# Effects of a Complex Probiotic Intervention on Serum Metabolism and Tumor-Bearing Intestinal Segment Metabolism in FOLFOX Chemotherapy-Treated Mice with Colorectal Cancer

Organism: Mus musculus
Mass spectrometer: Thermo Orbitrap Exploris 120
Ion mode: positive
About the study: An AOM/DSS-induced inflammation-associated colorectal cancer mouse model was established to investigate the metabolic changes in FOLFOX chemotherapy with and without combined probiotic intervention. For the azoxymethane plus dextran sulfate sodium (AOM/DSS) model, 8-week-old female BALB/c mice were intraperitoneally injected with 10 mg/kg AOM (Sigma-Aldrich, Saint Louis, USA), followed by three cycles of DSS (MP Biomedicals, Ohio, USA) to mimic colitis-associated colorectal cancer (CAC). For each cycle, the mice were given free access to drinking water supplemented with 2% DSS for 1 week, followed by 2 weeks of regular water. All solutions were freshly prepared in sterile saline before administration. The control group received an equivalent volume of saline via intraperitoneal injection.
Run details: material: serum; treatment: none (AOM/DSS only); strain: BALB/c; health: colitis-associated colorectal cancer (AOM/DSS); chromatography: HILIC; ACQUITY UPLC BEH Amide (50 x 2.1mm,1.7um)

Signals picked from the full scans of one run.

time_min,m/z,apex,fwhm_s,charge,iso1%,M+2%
2.22,185.071,5.4e5,4,-,-,-
2.22,202.098,4.5e5,4,1,11,-
2.22,81.045,2.8e5,33,-,-,-
2.22,143.082,2.4e5,32,-,-,-
2.22,102.066,1.7e5,16,-,-,-
2.22,180.102,1.1e5,19,-,-,-
2.22,204.077,1.0e5,25,-,-,-
2.22,100.022,8.4e4,4,-,-,-
2.22,340.137,8.4e4,3,-,-,-
2.22,139.915,7.8e4,29,-,-,-
2.22,113.107,5.5e4,27,-,-,-
2.22,175.050,4.5e4,18,-,-,-
2.23,205.097,5.3e5,4,-,-,-
2.23,318.210,2.8e5,2,-,-,-
2.23,512.986,6.9e4,4,-,-,-
2.23,88.112,6.6e4,19,-,-,-
2.23,202.180,6.6e4,32,-,-,-
2.25,108.056,2.3e6,24,1,5,-
2.25,131.082,7.5e5,31,1,6,-
2.25,330.228,6.9e5,3,1,15,-
2.25,130.098,5.0e5,13,-,-,-
2.25,97.040,4.5e5,24,-,-,-
2.25,360.275,3.7e5,3,-,-,-
2.25,255.080,2.3e5,3,-,-,-
2.25,140.118,2.2e5,34,-,-,-
2.25,470.288,2.1e5,3,-,-,-
2.25,174.079,1.1e5,21,-,-,-
2.25,542.338,8.2e4,7,3,100,-
2.25,527.661,7.2e4,5,3,88,-
2.25,233.128,6.2e4,4,-,-,-
2.25,195.113,5.6e4,10,-,-,-
2.25,510.320,4.8e4,3,-,-,-
2.26,487.178,2.5e6,3,1,19,-
2.26,282.049,1.3e6,4,1,9,7
2.26,266.075,1.2e6,4,1,10,-
2.26,316.194,2.7e5,2,-,-,-
2.26,169.061,2.2e5,32,-,-,-
2.26,172.097,2.0e5,3,-,-,-
2.26,114.128,1.4e5,4,-,-,-
2.26,120.056,1.0e5,30,-,-,-
